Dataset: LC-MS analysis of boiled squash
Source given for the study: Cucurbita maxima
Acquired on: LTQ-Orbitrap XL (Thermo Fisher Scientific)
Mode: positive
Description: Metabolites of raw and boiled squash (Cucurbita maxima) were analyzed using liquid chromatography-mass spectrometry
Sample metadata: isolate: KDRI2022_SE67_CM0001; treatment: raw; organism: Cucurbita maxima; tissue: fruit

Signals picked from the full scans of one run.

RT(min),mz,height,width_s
7.50,381.079,3.3e5,39
7.50,369.187,1.6e5,25
7.50,362.085,1.2e5,23
7.50,242.087,9.8e4,36
7.50,1148.761,8.8e4,113
7.50,130.159,7.1e4,160
7.53,229.155,4.1e5,13
7.53,102.128,1.9e5,159
7.53,180.087,1.3e5,85
7.53,625.275,1.0e5,168
7.53,144.982,9.9e4,88
7.55,219.026,8.8e4,55
7.55,100.112,7.1e4,60
7.58,251.070,2.3e5,17
7.58,256.139,2.0e5,69
7.58,473.072,1.2e5,57
7.64,1146.755,3.4e5,163
7.64,339.050,1.4e5,62
7.64,369.011,1.1e5,55
7.75,252.217,1.3e5,301
7.78,239.112,1.8e5,71
7.78,277.068,1.1e5,58
7.81,816.985,9.5e4,51
7.84,235.186,1.1e5,36
7.84,235.174,1.1e5,39
7.84,814.988,9.5e4,51
7.92,256.129,4.0e5,46
8.00,133.032,2.9e5,11
8.00,540.946,2.9e5,143
8.00,322.969,1.7e5,59
8.03,178.993,1.3e5,54
8.05,154.002,2.3e5,60
8.05,337.160,1.1e5,26
8.05,220.020,7.8e4,43
8.08,145.050,5.0e5,67
8.08,540.612,3.9e5,148
8.08,274.092,3.1e5,35
8.08,541.281,1.3e5,140
8.11,284.170,4.1e5,51
8.11,104.053,1.2e5,27
8.13,133.032,3.7e5,27
8.13,204.992,1.9e5,59
8.13,351.014,7.2e4,27
8.21,141.018,9.8e4,40
8.24,177.039,4.9e5,42
8.32,204.134,5.7e5,47
8.38,141.959,1.1e5,42
8.38,235.185,1.1e5,21
8.40,235.175,1.0e5,49
8.48,182.985,7.2e4,55
8.62,132.004,7.4e4,43
8.68,193.034,4.7e5,8
8.68,397.056,7.4e4,22
8.70,235.186,1.5e5,30
8.79,287.980,1.5e5,69
8.82,215.016,4.7e5,12
8.93,437.973,9.5e4,36
8.95,212.008,1.3e5,41
8.98,215.016,6.4e5,32
8.98,238.092,4.7e5,36
8.98,147.029,2.5e5,34
8.98,601.046,1.8e5,29
8.98,445.975,1.4e5,32
8.98,906.429,1.4e5,44
8.98,129.018,1.0e5,36
8.98,385.061,1.0e5,21
8.98,407.043,8.7e4,32
8.98,404.035,7.9e4,24
8.98,631.008,7.8e4,27
9.01,308.021,2.4e5,29
9.03,438.980,3.4e5,36
9.03,402.088,1.1e5,24
9.09,235.175,8.8e4,41
9.11,157.013,9.2e4,32
9.11,210.065,7.2e4,19
9.19,116.071,4.4e5,11
9.25,188.092,1.1e5,37
9.25,236.998,8.8e4,64
9.27,323.145,1.0e5,16
9.27,184.058,7.2e4,24
9.33,262.998,3.3e5,76
9.35,200.032,1.2e5,24
9.35,206.102,1.2e5,41
9.38,235.175,1.0e5,18
9.41,150.077,1.9e5,16
9.44,397.056,7.4e4,38
9.57,189.123,1.7e5,13
9.57,172.153,8.4e4,337
9.60,235.184,1.4e5,33
9.60,814.988,1.0e5,30
9.63,235.176,1.0e5,44
9.66,145.050,3.8e5,12
9.69,302.134,8.6e4,10
9.71,204.027,7.4e4,32
9.74,146.118,5.1e5,12
9.74,158.003,4.4e5,40
9.77,132.004,8.3e4,40
9.77,148.097,7.1e4,10
9.80,146.092,3.9e5,8
9.80,141.959,9.4e4,35
9.85,177.039,5.6e5,6
9.85,133.032,5.3e5,6
9.85,356.119,5.2e5,6
9.85,269.123,4.9e5,11
9.85,348.070,3.7e5,6
9.85,339.092,2.3e5,8
9.85,607.208,1.8e5,6
9.85,384.150,1.4e5,6
9.85,107.070,1.3e5,11
9.85,624.235,1.2e5,6
9.85,307.079,1.0e5,9
9.88,182.081,6.8e5,5
9.88,674.215,6.4e5,5
9.88,480.139,5.6e5,6
9.88,646.176,5.6e5,6
9.88,314.181,5.3e5,9
9.88,612.250,4.4e5,5
9.88,488.143,2.3e5,6
9.88,914.292,1.8e5,6
9.88,275.124,1.8e5,6
9.88,376.146,1.7e5,8
9.88,263.087,1.6e5,6
9.88,148.043,1.6e5,5
9.88,592.244,1.5e5,5
9.88,136.062,1.5e5,6
9.88,389.192,1.4e5,5
9.88,151.055,1.2e5,6
9.88,975.456,1.1e5,6
9.88,963.957,9.6e4,8
9.88,189.087,9.6e4,6
9.91,179.049,4.1e5,6
9.91,251.069,3.7e5,6
9.91,332.562,3.5e5,9
9.91,233.113,3.5e5,6
9.91,448.185,3.0e5,5
9.91,151.058,2.6e5,5
9.91,238.074,2.4e5,6
9.91,303.155,2.2e5,6
9.91,604.202,2.2e5,6
9.91,176.092,1.6e5,6
9.91,218.102,1.6e5,6
9.91,247.129,1.4e5,5
9.91,245.113,1.4e5,6
9.91,299.134,1.3e5,9
9.91,134.035,1.2e5,5
9.91,446.169,9.5e4,6
9.91,282.155,8.5e4,6
9.91,311.127,8.3e4,6
9.91,220.118,8.1e4,6
9.91,290.080,8.0e4,6
9.91,137.081,7.7e4,9
9.91,233.059,7.1e4,6
9.91,346.047,7.0e4,8
9.93,219.134,4.3e5,8
9.93,124.039,4.1e5,6
9.93,316.160,3.6e5,8
9.93,308.084,2.6e5,8
9.93,224.078,2.4e5,5
9.96,500.118,1.8e5,8
9.96,360.140,1.2e5,6
9.96,173.056,8.1e4,6
9.98,130.050,4.8e5,5
9.98,129.018,3.9e5,8
9.98,385.061,3.4e5,8
9.98,157.013,2.6e5,10
9.98,187.126,1.4e5,1583
9.98,210.064,1.0e5,10
9.98,210.056,1.0e5,8
10.01,438.980,3.8e5,11
10.01,308.021,3.1e5,10
10.01,402.088,2.2e5,10
10.01,601.046,2.2e5,11
10.01,346.124,2.1e5,8
10.01,176.027,2.0e5,10
10.01,404.035,1.7e5,8
10.01,407.043,1.6e5,10
10.01,906.429,1.3e5,16
10.01,445.975,1.3e5,11
10.01,631.008,1.1e5,10
10.01,621.053,1.1e5,10
10.01,206.066,1.1e5,15
10.01,437.973,8.9e4,11
10.01,500.048,7.3e4,7
10.04,279.107,3.9e5,11
10.04,261.097,1.6e5,11
10.04,337.160,7.7e4,13
10.07,145.050,4.2e5,23
10.07,212.008,1.0e5,13
10.09,322.077,3.3e5,11
10.09,290.135,2.6e5,10
10.12,287.980,1.0e5,18
10.12,538.062,8.1e4,8
10.17,470.144,3.9e5,16
10.17,378.060,1.1e5,10
10.20,383.145,8.2e4,16
10.20,352.117,8.0e4,10
10.23,323.145,5.9e5,10
10.23,145.050,4.3e5,6
10.23,200.032,3.7e5,11
10.23,184.058,2.9e5,13
10.23,120.066,1.7e5,13
10.23,162.081,1.5e5,11
10.23,368.155,1.5e5,11
10.23,144.066,1.3e5,14
10.23,277.068,1.2e5,10
10.23,507.104,9.1e4,11
10.25,291.119,2.3e5,11
10.25,162.072,1.7e5,9
10.25,217.118,1.2e5,9
10.25,162.082,8.3e4,11
10.25,162.070,7.8e4,11
10.36,304.139,5.9e5,64
10.41,235.175,9.8e4,51
10.44,164.074,1.8e5,11
10.44,369.187,1.2e5,13
10.47,324.129,1.4e5,13
10.47,117.055,7.8e4,18
10.49,261.094,7.0e4,13
10.52,284.170,4.3e5,13
10.52,170.081,1.2e5,13
10.65,206.066,2.0e5,13
10.65,251.160,1.1e5,13
10.65,137.132,7.0e4,379
10.68,206.102,4.3e5,13
10.68,188.092,4.3e5,13
10.68,391.284,1.7e5,2012
10.71,176.055,2.5e5,13
10.76,319.071,2.2e5,11
10.76,393.090,9.7e4,14
10.76,175.108,8.2e4,11
10.78,813.219,1.1e5,11
10.78,133.515,8.8e4,22
10.78,264.048,7.0e4,41
10.81,130.054,9.1e4,13
10.84,426.160,1.2e5,13
10.92,338.144,2.3e5,13
10.92,342.176,1.3e5,26
10.94,455.138,2.4e5,11
10.94,307.075,7.6e4,13
10.94,319.100,7.5e4,21
10.94,307.090,7.0e4,13
10.97,335.074,1.2e5,19
11.00,411.130,9.6e4,11
11.00,307.077,7.2e4,18
11.02,145.050,5.8e5,10
11.02,209.102,4.4e5,10
11.02,163.060,3.9e5,16
11.02,441.155,2.3e5,10
11.02,231.084,1.7e5,13
11.02,279.065,1.2e5,16
11.02,228.075,7.8e4,11
11.02,325.071,7.2e4,15
11.05,226.128,5.6e5,16
11.05,344.091,1.9e5,18
11.05,254.160,1.3e5,13
11.05,325.089,1.1e5,15
11.05,247.058,9.7e4,13
11.05,152.528,7.5e4,16
11.10,1146.754,3.5e5,121
11.10,102.091,1.8e5,54
11.10,176.092,1.2e5,13
11.10,235.173,8.0e4,7
11.10,253.122,7.2e4,31
11.10,144.541,7.0e4,16
11.13,436.342,1.6e5,146
11.13,208.064,1.4e5,25
11.13,174.076,7.6e4,15
11.16,158.003,5.3e5,59
11.16,288.090,9.0e4,17
11.25,235.184,1.9e5,26
11.25,235.175,1.3e5,16
11.28,158.003,5.7e5,12
11.28,175.090,1.5e5,345
11.28,1148.761,8.4e4,122
11.31,204.027,1.3e5,71
11.31,208.191,1.3e5,295
11.36,551.351,1.0e5,105
11.36,250.050,8.6e4,79
11.39,132.102,3.4e5,9
11.42,132.004,1.0e5,69
11.42,182.985,8.2e4,106
11.45,158.003,5.9e5,28
11.45,176.032,7.3e4,72
11.54,540.612,4.0e5,77
11.54,157.013,7.6e4,14
11.57,176.055,3.9e5,20
11.57,158.045,8.2e4,17
11.92,141.959,1.1e5,83
11.97,753.066,9.2e4,79
12.02,308.091,4.4e5,9
12.08,208.064,3.8e5,9
12.08,235.185,1.7e5,17
12.08,253.121,1.2e5,13
12.08,235.175,9.5e4,19
12.08,238.071,7.5e4,13
12.10,307.083,2.5e5,8
12.10,388.109,2.1e5,6
12.10,158.045,1.5e5,11
12.13,176.055,6.8e5,11
12.13,221.092,3.8e5,11
12.13,478.192,8.0e4,9
12.15,357.129,1.3e5,9
12.15,354.176,9.8e4,6
12.18,468.244,3.5e5,6
12.18,468.146,2.0e5,6
12.18,870.346,1.9e5,6
12.18,518.223,1.7e5,6
12.18,307.150,1.5e5,9
12.18,916.351,1.5e5,6
12.18,166.072,1.4e5,6
12.18,190.071,1.2e5,9
12.18,428.212,9.5e4,9
12.18,912.413,9.3e4,10
12.18,552.229,9.0e4,7
12.18,264.071,8.1e4,7
12.18,157.086,7.4e4,12
12.20,133.099,4.7e5,6
12.20,280.139,4.7e5,6
12.20,411.234,3.3e5,6
12.20,182.077,2.1e5,16
12.20,502.249,1.8e5,7
12.20,321.165,1.2e5,7
12.20,414.233,1.1e5,7
12.20,205.064,7.5e4,7
12.20,313.176,7.0e4,7
12.23,384.223,3.6e5,6
12.23,434.202,1.5e5,6
12.23,263.196,1.1e5,6
12.23,1232.791,8.0e4,10
12.25,133.099,4.7e5,6
12.25,456.207,4.1e5,6
12.25,410.202,2.6e5,7
12.25,398.202,1.9e5,6
12.25,319.150,1.3e5,7
12.25,458.223,1.0e5,13
12.25,227.139,1.0e5,14
12.25,235.186,9.0e4,22
12.25,460.181,7.4e4,7
12.27,382.207,1.8e5,7
12.27,516.229,1.3e5,10
12.30,204.134,2.7e5,7
12.30,344.134,7.3e4,10
12.32,322.107,3.6e5,7
12.32,262.038,2.2e5,9
12.32,1078.404,1.0e5,6
12.34,240.086,2.5e5,6
12.34,309.118,1.0e5,9
12.37,166.058,2.7e5,4
12.37,319.161,1.6e5,6
12.37,230.024,7.8e4,10
12.37,566.208,7.4e4,11
12.39,391.146,4.2e5,6
12.39,508.202,3.5e5,7
12.39,294.155,3.4e5,32
12.39,183.079,2.3e5,6
12.39,526.195,2.2e5,7
12.39,416.124,1.5e5,10
12.39,506.186,1.4e5,9
12.39,552.228,1.1e5,7
12.39,183.088,8.8e4,7
12.39,416.159,7.3e4,11
12.39,383.206,7.3e4,9
12.39,165.051,7.0e4,14
12.42,357.165,6.6e5,7
12.42,363.155,4.3e5,6
12.42,183.079,2.5e5,4
12.42,582.291,2.3e5,6
12.42,369.129,2.2e5,7
12.42,308.135,1.5e5,7
12.42,698.251,1.4e5,9
12.42,696.234,1.2e5,7
12.44,188.055,2.1e5,14
12.44,181.097,9.2e4,7
12.44,610.212,7.1e4,13
12.46,233.113,1.0e5,9
12.46,319.150,9.2e4,7
12.46,132.004,7.0e4,19
12.49,194.067,1.0e5,6
12.49,704.236,7.7e4,7
12.51,304.150,4.8e5,19
12.51,939.960,2.5e5,19
12.51,867.366,1.4e5,13
12.51,329.056,1.4e5,9
12.51,189.123,1.3e5,9
12.51,940.461,1.3e5,17
12.51,281.074,9.7e4,13
12.51,297.048,9.0e4,13
12.53,502.249,1.3e5,7
12.53,932.312,1.0e5,13
12.53,356.137,9.3e4,9
12.53,240.087,9.0e4,9
12.53,646.255,8.2e4,9
12.56,221.149,5.4e5,11
12.56,133.099,5.3e5,6
12.56,648.272,2.0e5,7
12.56,262.038,1.5e5,7
12.56,591.226,1.0e5,7
12.56,818.293,9.3e4,9
12.56,434.177,8.4e4,7
12.56,174.124,7.9e4,9
